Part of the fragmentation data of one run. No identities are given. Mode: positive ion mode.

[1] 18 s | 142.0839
84.0810;100,
128.0193;5,
142.0841;65

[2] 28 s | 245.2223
125.0710;15,
132.0655;7,
181.0972;100,
228.1959;5,
245.2223;12

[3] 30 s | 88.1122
88.0395;38,
88.0758;100,
88.1122;16

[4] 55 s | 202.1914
102.0915;8,
112.0475;4,
112.0759;7,
128.1072;4,
135.1151;4,
142.1593;43,
159.1859;34,
168.1384;11,
185.1651;100,
202.1934;54

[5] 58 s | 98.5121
77.9991;9,
87.0042;100,
90.9478;12,
96.0095;9

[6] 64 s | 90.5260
79.0182;100,
88.0234;36

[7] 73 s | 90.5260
79.0182;100,
88.0232;41

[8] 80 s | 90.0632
79.0182;100,
87.0043;9,
88.0233;40,
90.0632;20

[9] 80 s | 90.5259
79.0182;100,
88.0233;48

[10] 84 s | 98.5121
77.9991;5,
87.0042;100,
90.9478;11,
96.0095;8

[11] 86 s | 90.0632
79.0182;100,
87.0041;10,
88.0233;43,
90.0633;10

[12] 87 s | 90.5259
79.0182;100,
88.0234;36

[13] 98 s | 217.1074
83.0494;14,
83.0848;5,
85.0641;4,
86.0966;7,
87.0443;6,
101.0599;5,
111.0442;22,
127.0756;8,
129.0547;10,
144.0810;10,
155.0705;100,
173.0811;12,
199.0968;7,
217.1088;51

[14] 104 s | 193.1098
121.0887;9,
148.0758;56,
164.0708;25,
165.0786;100,
193.1099;95

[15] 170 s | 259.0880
159.0206;6,
181.0412;5,
201.0462;20,
219.0569;100,
259.0879;63

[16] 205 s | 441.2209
88.0393;6,
113.0598;19,
185.1651;4,
250.1413;7,
255.1705;5,
268.1521;18,
283.1631;4,
336.1782;91,
339.1895;46,
441.2148;100

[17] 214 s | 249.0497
201.0464;12,
219.0572;100,
249.0498;32

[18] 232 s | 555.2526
113.0620;26,
212.1646;5,
251.1731;9,
255.1705;7,
277.1523;6,
319.1995;5,
321.1785;36,
339.1893;10,
385.2332;5,
407.2156;100,
469.2152;6,
495.2682;18,
555.2476;76

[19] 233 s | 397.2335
98.0965;10,
112.0757;9,
125.0598;100,
126.0913;5,
154.0777;24,
168.1384;90,
183.1492;9,
185.1649;9,
211.1442;18,
214.9452;7,
229.1910;12,
255.1703;11,
272.9656;5,
273.1808;48,
274.9812;14,
335.1964;18,
353.0287;6,
369.0237;56

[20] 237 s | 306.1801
113.0597;100,
114.0631;50,
115.0643;39

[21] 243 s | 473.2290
88.0395;4,
113.0598;12,
161.0633;9,
255.1704;5,
317.2070;4,
339.1895;70,
473.2296;100

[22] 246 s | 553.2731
113.0598;16,
212.1647;4,
255.1704;5,
277.1521;4,
319.1992;7,
321.1786;37,
363.2260;4,
407.2157;100,
467.2364;5,
495.2314;7,
553.2733;78

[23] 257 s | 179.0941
107.0731;7,
134.0602;84,
150.0551;8,
151.0631;100,
164.0708;7,
179.0943;35

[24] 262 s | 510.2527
89.0421;34,
113.0598;19,
114.0634;4,
135.0806;49,
147.0806;8,
167.0858;5,
173.0964;32,
191.0738;11,
209.1175;100,
336.1783;25,
337.1817;55,
369.0240;41,
370.0273;82,
475.2147;6

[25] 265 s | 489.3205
113.0598;23,
114.0631;9,
127.0754;100,
168.1384;5,
185.1650;11,
199.0966;5,
243.2068;8,
255.1704;7,
256.1736;8,
269.1859;15,
287.1964;7,
345.2388;7,
472.2738;5

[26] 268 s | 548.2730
113.0597;31,
135.0805;12,
143.0704;100,
161.0811;13,
173.0962;24,
191.1067;8,
209.1174;16,
269.1859;7,
277.1433;12,
295.1537;4

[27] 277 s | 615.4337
127.0755;100,
185.1650;30,
261.2173;4,
269.1860;7,
329.2436;5,
395.3021;12

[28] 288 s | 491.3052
113.0598;100,
114.0631;57,
115.0643;26,
116.0672;8

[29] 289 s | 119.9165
78.0705;14,
92.0499;23,
102.0916;100,
110.0599;17

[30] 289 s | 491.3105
113.0598;100,
114.0632;38,
115.0753;84,
116.0787;28,
143.0704;5

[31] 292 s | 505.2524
88.0394;2,
113.0598;41,
114.0631;6,
127.0754;3,
128.0788;2,
147.0653;2,
171.1381;2,
333.1786;5,
417.2365;4,
419.2157;30,
461.2624;5,
505.2526;100

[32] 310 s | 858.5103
127.0754;18,
164.0706;4,
192.1020;100,
360.2173;66

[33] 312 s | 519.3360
127.0755;100,
128.0788;63,
129.0804;26,
129.0909;17,
130.0833;8,
130.0943;6

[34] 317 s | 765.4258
88.0394;3,
113.0597;16,
212.1646;4,
251.1729;11,
255.1702;4,
277.1519;3,
319.1992;4,
321.1783;31,
337.2096;9,
339.1891;3,
363.2260;2,
381.1995;11,
407.2154;38,
425.2259;2,
593.3522;3,
679.3890;13,
765.4260;100

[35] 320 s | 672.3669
88.0393;6,
111.0440;8,
113.0596;100,
127.0752;43,
141.0908;26,
255.1701;22,
297.1330;17,
385.2332;26

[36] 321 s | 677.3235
113.0598;21,
127.0755;13,
212.1647;5,
255.1702;4,
277.1524;4,
293.1003;9,
293.1364;17,
319.1994;7,
321.1786;47,
333.2147;6,
349.2103;22,
363.2262;5,
407.2158;100,
435.2468;27,
591.2784;8,
677.3167;75

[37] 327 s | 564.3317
87.0442;10,
89.0420;15,
127.0754;93,
175.0789;100,
269.1859;11,
413.2646;4

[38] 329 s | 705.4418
113.0597;4,
127.0754;29,
265.1887;12,
269.1858;2,
291.1677;11,
293.1359;4,
321.1783;6,
349.2099;6,
351.2256;5,
377.2050;7,
407.2155;6,
435.2467;14,
517.3724;7,
533.3676;11,
603.4105;5,
619.4057;21,
661.4536;4,
705.4480;100

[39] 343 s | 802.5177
127.0752;100,
269.1856;18,
413.2644;66

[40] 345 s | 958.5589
113.0597;100,
243.1227;8,
255.1703;12,
385.2336;21

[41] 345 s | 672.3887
113.0597;100,
255.1704;13,
297.1517;13,
385.2336;19

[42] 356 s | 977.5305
88.0395;12,
113.0598;55,
127.0754;8,
212.1647;12,
251.1732;10,
255.1702;15,
277.1512;8,
319.1985;10,
321.1783;76,
339.1898;11,
349.2097;11,
363.2257;7,
385.2337;9,
407.2156;100,
435.2471;10,
507.2676;18,
593.3055;37,
977.5313;75

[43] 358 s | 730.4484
87.0442;5,
113.0598;100,
129.0910;8,
141.0911;24,
255.1708;10,
255.2317;16,
355.2118;42,
385.2337;10

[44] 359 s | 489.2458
113.0597;41,
114.0631;13,
141.0910;3,
219.0571;8,
264.0504;2,
320.1126;2,
321.1149;3,
376.1754;4,
377.1787;7,
489.2462;100

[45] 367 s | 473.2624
113.0598;100,
114.0632;44,
115.0646;18,
115.0754;24,
116.0788;7

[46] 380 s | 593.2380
369.0239;100,
593.2387;53

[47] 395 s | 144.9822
100.1122;14,
103.9557;14,
121.9663;100,
144.9823;8

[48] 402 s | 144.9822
100.1121;13,
103.9556;13,
121.9662;100,
144.9823;7

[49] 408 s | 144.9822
100.1122;13,
103.9556;13,
121.9663;100,
144.9823;8

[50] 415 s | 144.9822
100.1122;15,
103.9556;14,
121.9662;100,
144.9823;8

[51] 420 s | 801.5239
127.0754;96,
265.1885;5,
349.2100;10,
435.2468;14,
715.4872;8,
801.5241;100

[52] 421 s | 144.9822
100.1121;19,
103.9556;14,
121.9662;100,
144.9822;8

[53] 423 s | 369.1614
123.1168;6,
136.8982;6,
137.9060;15,
154.0777;100,
196.9345;22,
214.9451;39,
219.0570;13,
232.9556;10,
272.9655;20,
274.9812;31

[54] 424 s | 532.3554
113.0598;100,
127.0754;5,
255.1707;6,
263.0474;7,
319.1096;21,
375.1725;59,
431.2346;25,
487.2978;19,
532.3578;20

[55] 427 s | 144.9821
100.1122;14,
103.9556;14,
121.9662;100,
144.9823;9

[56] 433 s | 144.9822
100.1121;12,
103.9556;14,
121.9662;100,
144.9822;8

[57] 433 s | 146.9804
105.9539;13,
119.0857;18,
123.9645;100,
146.9804;7

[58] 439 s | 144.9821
100.1122;14,
103.9556;14,
121.9663;100,
144.9823;8

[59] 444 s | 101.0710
84.0808;3,
101.0712;100

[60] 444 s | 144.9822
100.1122;14,
103.9556;13,
121.9663;100,
144.9823;7

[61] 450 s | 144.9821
100.1122;15,
103.9557;13,
121.9663;100,
144.9823;8

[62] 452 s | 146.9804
105.9539;12,
119.0856;23,
123.9645;100,
146.9805;9

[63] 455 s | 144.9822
100.1122;15,
103.9557;14,
121.9663;100,
144.9824;8

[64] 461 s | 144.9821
100.1122;12,
103.9557;12,
121.9662;100,
144.9822;7

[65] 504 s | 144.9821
100.1121;10,
103.9556;14,
121.9662;100,
144.9826;7

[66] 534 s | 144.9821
100.1123;11,
103.9557;13,
121.9663;100,
144.9821;9

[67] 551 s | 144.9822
100.1123;10,
103.9557;13,
121.9663;100,
144.9824;7

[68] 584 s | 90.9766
84.9457;7,
88.0044;100,
89.0021;31

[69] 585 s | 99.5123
83.0856;5,
88.0044;100,
97.0097;52

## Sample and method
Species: Homo sapiens
MS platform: Q Exactive
Sample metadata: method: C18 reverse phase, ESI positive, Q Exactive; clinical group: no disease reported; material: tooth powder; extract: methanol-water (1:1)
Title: phase2 1000 teeth
